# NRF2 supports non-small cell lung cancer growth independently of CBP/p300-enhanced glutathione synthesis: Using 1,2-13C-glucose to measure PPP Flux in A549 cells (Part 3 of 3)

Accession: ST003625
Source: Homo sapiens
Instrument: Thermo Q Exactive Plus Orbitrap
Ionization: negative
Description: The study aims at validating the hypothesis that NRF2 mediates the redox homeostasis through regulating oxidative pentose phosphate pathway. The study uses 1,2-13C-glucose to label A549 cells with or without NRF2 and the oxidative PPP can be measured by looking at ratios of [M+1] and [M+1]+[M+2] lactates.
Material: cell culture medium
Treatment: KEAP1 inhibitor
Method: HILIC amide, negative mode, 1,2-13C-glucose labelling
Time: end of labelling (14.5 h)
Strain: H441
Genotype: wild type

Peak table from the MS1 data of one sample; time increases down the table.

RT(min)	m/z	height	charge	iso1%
1.24	231.135	1.1e6	1	11
1.24	289.102	1.0e6	1	14
1.24	215.014	5.7e5	-	-
1.24	396.087	5.2e5	1	24
1.24	443.958	4.9e5	1	24
1.24	171.113	3.7e5	-	-
1.24	136.990	3.6e5	-	-
1.24	418.069	2.2e5	-	-
1.24	255.121	1.5e5	-	-
1.24	61.986	1.5e5	-	-
1.24	416.939	1.4e5	-	-
1.24	371.328	1.3e5	-	-
1.24	398.124	1.3e5	-	-
1.24	362.952	1.2e5	-	-
1.24	197.118	1.1e5	-	-
1.24	223.097	1.1e5	-	-
1.24	348.043	9.3e4	-	-
1.24	498.290	9.1e4	-	-
1.24	207.090	8.5e4	-	-
1.24	99.006	8.0e4	-	-
1.24	256.192	7.9e4	-	-
1.24	184.051	7.2e4	-	-
1.24	329.233	1.3e6	1	20
1.24	115.039	8.9e5	1	6
1.24	185.118	3.2e5	-	-
1.24	211.097	2.4e5	-	-
1.24	425.123	2.3e5	-	-
1.24	101.034	2.0e5	-	-
1.24	148.032	1.8e5	-	-
1.24	392.229	1.7e5	-	-
1.24	168.102	1.7e5	-	-
1.24	208.054	1.5e5	-	-
1.24	187.133	1.2e5	-	-
1.24	200.999	1.2e5	-	-
1.24	440.196	1.2e5	-	-
1.24	365.210	1.2e5	-	-
1.24	261.109	1.1e5	-	-
1.24	195.102	1.0e5	-	-
1.24	225.113	9.4e4	-	-
1.24	241.144	8.6e4	-	-
1.24	444.406	8.2e4	-	-
1.24	199.097	7.7e4	-	-
1.25	101.023	6.0e5	-	-
1.25	383.991	5.8e5	1	20
1.25	88.011	5.5e5	-	-
1.25	305.097	2.8e5	-	-
1.25	356.972	2.7e5	-	-
1.25	255.114	1.8e5	-	-
1.25	302.985	1.7e5	-	-
1.25	62.003	1.4e5	-	-
1.25	358.969	1.2e5	-	-
1.25	556.397	1.2e5	-	-
1.25	201.149	9.8e4	-	-
1.25	185.045	9.5e4	-	-
1.25	183.102	9.4e4	-	-
1.25	266.078	9.4e4	-	-
1.25	128.045	9.2e4	-	-
1.25	135.044	8.9e4	-	-
1.25	360.312	8.5e4	-	-
1.25	257.939	8.3e4	-	-
1.25	248.948	8.0e4	-	-
1.25	185.081	7.8e4	-	-
1.25	149.060	7.3e4	-	-
1.25	181.086	7.3e4	-	-
1.25	115.075	1.2e6	1	6
1.25	101.060	7.7e5	-	-
1.25	370.108	3.1e5	-	-
1.25	303.013	2.9e5	-	-
1.25	123.901	2.1e5	-	-
1.25	305.010	1.5e5	-	-
1.25	328.071	1.5e5	-	-
1.25	305.172	1.4e5	-	-
1.25	159.102	1.2e5	-	-
1.25	361.151	1.0e5	-	-
1.25	287.223	1.0e5	-	-
1.25	95.980	9.6e4	-	-
1.25	138.055	9.1e4	-	-
1.25	143.034	9.0e4	-	-
1.25	370.081	8.1e4	-	-
1.25	110.024	7.9e4	-	-
1.25	125.899	7.7e4	-	-
1.25	87.019	7.1e4	-	-
1.26	249.025	2.8e5	-	-
1.26	196.994	2.7e5	-	-
1.26	159.065	1.7e5	-	-
1.26	327.087	1.5e5	-	-
1.26	213.055	1.5e5	-	-
1.26	549.104	1.2e5	-	-
1.26	229.134	1.1e5	-	-
1.26	274.048	1.1e5	-	-
1.26	295.085	9.8e4	-	-
1.26	139.998	9.0e4	-	-
1.26	384.097	8.5e4	-	-
1.26	271.041	7.1e4	-	-
1.26	330.032	9.0e5	1	12
1.26	117.927	7.3e5	-	-
1.26	327.057	1.7e5	-	-
1.26	187.060	1.4e5	-	-
1.26	120.015	9.5e4	-	-
1.26	298.060	9.2e4	-	-
